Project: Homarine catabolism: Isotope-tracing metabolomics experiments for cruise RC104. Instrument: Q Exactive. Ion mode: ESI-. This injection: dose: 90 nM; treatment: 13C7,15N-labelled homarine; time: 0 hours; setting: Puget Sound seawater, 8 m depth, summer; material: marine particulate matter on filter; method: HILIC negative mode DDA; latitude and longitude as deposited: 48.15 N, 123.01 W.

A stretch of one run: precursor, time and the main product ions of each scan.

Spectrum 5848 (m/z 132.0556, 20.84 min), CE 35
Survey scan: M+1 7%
50.0023, 4; 58.0286, 3; 64.0180, 8; 65.0133, 14; 67.0289, 63; 74.9927, 11; 77.0132, 3; 81.0446, 19; 90.0166, 3; 90.0336, 4; 91.0289, 100; 93.0001, 2; 105.0446, 29; 132.0556, 90

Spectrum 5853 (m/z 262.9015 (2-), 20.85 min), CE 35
60.9919, 21; 74.9926, 27; 216.9363, 13; 218.4895, 13; 218.5020, 22; 222.9143, 25; 223.9318, 11; 225.9419, 14; 232.9480, 13; 236.0936, 8; 236.4334, 20; 236.9219, 54; 236.9332, 15; 237.4219, 15; 237.4337, 9; 245.4400, 16; 245.9379, 25; 249.9113, 100; 250.4117, 31; 258.4286, 48; 258.9279, 94; 259.4282, 17; 271.4183, 19; 271.9195, 46; 272.4176, 10; 280.9211, 22; 306.9000, 17; 430.8878, 10

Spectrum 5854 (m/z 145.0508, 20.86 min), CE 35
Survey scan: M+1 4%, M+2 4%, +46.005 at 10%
64.0179, 5; 65.0132, 7; 77.0132, 8; 91.0288, 3; 98.9695, 2; 104.0241, 3; 105.0320, 3; 118.0399, 100; 145.0509, 47

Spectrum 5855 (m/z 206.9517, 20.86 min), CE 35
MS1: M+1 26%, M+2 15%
74.9925, 1; 132.9832, 6; 206.9518, 100

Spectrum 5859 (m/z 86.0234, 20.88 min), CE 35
62.0168, 3; 68.0131, 3; 86.0235, 100

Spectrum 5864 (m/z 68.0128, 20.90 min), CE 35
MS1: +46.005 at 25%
50.0024, 37; 65.9973, 3; 68.0130, 100

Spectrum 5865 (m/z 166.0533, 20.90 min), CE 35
65.0134, 4; 65.9973, 2; 67.0290, 5; 68.0129, 2; 74.9926, 4; 79.9561, 42; 80.9640, 3; 81.0445, 9; 82.0285, 5; 82.0398, 9; 83.0239, 4; 83.0431, 2; 86.0235, 2; 95.0238, 3; 97.0396, 12; 108.0557, 3; 109.0396, 6; 121.0282, 2; 121.0398, 3; 123.0192, 2; 123.0555, 3; 124.0505, 19; 124.0872, 3; 125.0346, 4; 136.0510, 3; 138.0665, 3; 139.0507, 5; 166.0536, 100

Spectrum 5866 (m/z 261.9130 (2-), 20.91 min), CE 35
50.5075, 6; 60.9919, 12; 74.9925, 24; 95.5005, 6; 157.2430, 7; 174.5319, 7; 197.7118, 6; 204.0505, 6; 215.9374, 12; 218.8033, 13; 218.8157, 9; 222.9438, 9; 223.4446, 9; 224.9423, 21; 231.9489, 22; 235.9328, 28; 236.4337, 12; 244.9393, 26; 245.4391, 21; 248.9233, 23; 257.9289, 100; 258.4294, 40; 261.9134, 63; 270.9186, 59; 271.4194, 12; 280.4225, 7; 428.8842, 12; 517.2534, 6

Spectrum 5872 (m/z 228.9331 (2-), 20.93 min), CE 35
52.0090, 8; 74.9926, 100; 83.2736, 8; 106.0400, 12; 120.0556, 9; 123.7408, 8; 139.5775, 9; 158.9219, 8; 186.0788, 12; 188.9389, 15; 195.9402, 8; 202.9460, 12; 202.9549, 16; 206.9522, 11; 211.9525, 10; 215.9349, 10; 215.9441, 27; 216.4441, 12; 217.2346, 47; 224.9415, 42; 225.4434, 24; 228.9339, 60; 237.9322, 16; 238.4331, 13; 241.9230, 32; 242.4232, 23; 330.9157, 15; 408.8755, 8

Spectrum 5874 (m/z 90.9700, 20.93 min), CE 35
50.0024, 11; 59.9660, 1; 64.0181, 2; 65.0134, 1; 68.9753, 1; 74.9895, 10; 75.9649, 1; 90.9701, 100

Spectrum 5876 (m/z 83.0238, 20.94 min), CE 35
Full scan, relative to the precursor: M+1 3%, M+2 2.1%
65.0133, 2; 65.9973, 1; 68.0004, 1; 83.0238, 100

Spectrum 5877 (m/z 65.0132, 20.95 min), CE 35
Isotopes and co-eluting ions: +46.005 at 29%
64.0055, 2; 65.0133, 100

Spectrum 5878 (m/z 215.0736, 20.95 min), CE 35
64.9691, 1; 65.9570, 12; 66.9648, 24; 74.9926, 3; 92.0492, 3; 93.0526, 4; 94.0368, 1; 132.9834, 3; 138.0386, 3; 139.0418, 2; 142.9964, 5; 143.0023, 1; 144.0000, 5; 144.0077, 4; 147.0999, 9; 148.9609, 22; 149.1155, 14; 149.9619, 1; 158.0074, 1; 159.0107, 2; 171.0189, 1; 174.9405, 6; 188.0817, 1; 188.9536, 2; 192.9510, 4; 215.0736, 100

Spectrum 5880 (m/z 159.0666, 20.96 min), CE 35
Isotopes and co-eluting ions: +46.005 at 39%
65.0133, 55; 65.9973, 5; 66.0085, 4; 67.0289, 3; 74.9926, 45; 76.9901, 8; 78.9177, 56; 81.0446, 3; 89.0133, 9; 90.0085, 7; 90.9701, 5; 91.0289, 12; 92.0244, 3; 93.0526, 10; 105.0445, 4; 106.0399, 100; 116.0242, 6; 118.0399, 29; 119.0478, 21; 131.0356, 4; 132.0192, 8; 132.0556, 54; 132.9834, 4; 133.0397, 5; 133.0507, 3; 135.9818, 3; 144.0432, 8; 159.0667, 70

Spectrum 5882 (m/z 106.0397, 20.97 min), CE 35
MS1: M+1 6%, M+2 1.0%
64.0180, 11; 65.0133, 15; 79.0288, 1; 102.9216, 1; 106.0398, 100

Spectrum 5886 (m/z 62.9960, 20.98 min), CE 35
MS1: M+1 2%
60.9918, 1; 62.9961, 100

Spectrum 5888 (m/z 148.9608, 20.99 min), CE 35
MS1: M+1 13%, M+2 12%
74.9926, 62; 75.9933, 1; 106.0400, 4; 148.9609, 100

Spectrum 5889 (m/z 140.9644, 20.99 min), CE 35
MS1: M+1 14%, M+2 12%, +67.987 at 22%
63.9612, 5; 74.9926, 100; 99.0551, 3

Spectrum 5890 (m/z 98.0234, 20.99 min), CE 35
50.9347, 2; 66.0086, 2; 68.0240, 2; 70.0286, 3; 83.9721, 2; 98.0235, 100

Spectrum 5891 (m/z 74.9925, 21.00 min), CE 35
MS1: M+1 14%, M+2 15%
74.9925, 100

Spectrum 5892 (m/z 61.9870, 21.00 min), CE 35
60.9919, 1; 61.9871, 100; 61.9952, 50

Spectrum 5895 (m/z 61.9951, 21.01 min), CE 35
60.9919, 1; 61.9872, 100; 61.9952, 49

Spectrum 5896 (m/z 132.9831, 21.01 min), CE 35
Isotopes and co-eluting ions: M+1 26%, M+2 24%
65.0133, 3; 65.9972, 1; 67.0290, 1; 74.9926, 8; 82.0397, 1; 91.0289, 3; 92.0240, 1; 92.0322, 1; 93.0002, 2; 106.0287, 1; 106.0398, 3; 106.0480, 1; 132.9832, 100

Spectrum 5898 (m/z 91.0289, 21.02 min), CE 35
50.0024, 20; 52.9766, 1; 59.9661, 3; 64.0180, 6; 65.0132, 3; 74.9895, 25; 91.0289, 100

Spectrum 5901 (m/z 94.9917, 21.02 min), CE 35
68.0129, 3; 76.9688, 100; 94.9918, 60

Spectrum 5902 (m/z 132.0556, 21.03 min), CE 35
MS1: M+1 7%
50.0024, 4; 58.0286, 3; 64.0180, 4; 65.0133, 14; 67.0289, 60; 74.9926, 12; 77.0133, 3; 81.0446, 21; 90.0167, 3; 90.0337, 3; 91.0289, 100; 93.0001, 3; 105.0193, 2; 105.0446, 31; 106.0398, 4; 132.0556, 92

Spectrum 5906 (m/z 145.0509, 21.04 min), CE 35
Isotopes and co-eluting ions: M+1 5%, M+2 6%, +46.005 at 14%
64.0181, 5; 65.0133, 5; 77.0132, 11; 91.0288, 3; 92.0243, 2; 101.0597, 3; 104.0242, 3; 105.0319, 2; 118.0399, 100; 130.0275, 3; 145.0509, 42

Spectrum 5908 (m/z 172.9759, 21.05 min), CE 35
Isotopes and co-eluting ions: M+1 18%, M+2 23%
65.0133, 5; 65.9972, 3; 67.0289, 3; 74.9926, 48; 81.0445, 3; 90.9701, 13; 91.0289, 5; 105.0445, 2; 106.0397, 3; 119.0239, 7; 130.0399, 2; 131.0351, 3; 132.0557, 12; 132.9832, 100; 133.9839, 4; 146.0350, 12; 146.0714, 4; 154.9470, 5; 154.9588, 20; 172.9760, 87

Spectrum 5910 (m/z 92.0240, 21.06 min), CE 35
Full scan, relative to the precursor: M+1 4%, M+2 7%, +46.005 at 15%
50.0024, 8; 51.0057, 2; 65.0133, 100; 92.0241, 57

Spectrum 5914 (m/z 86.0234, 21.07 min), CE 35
75.9076, 4; 75.9890, 3; 86.0235, 100
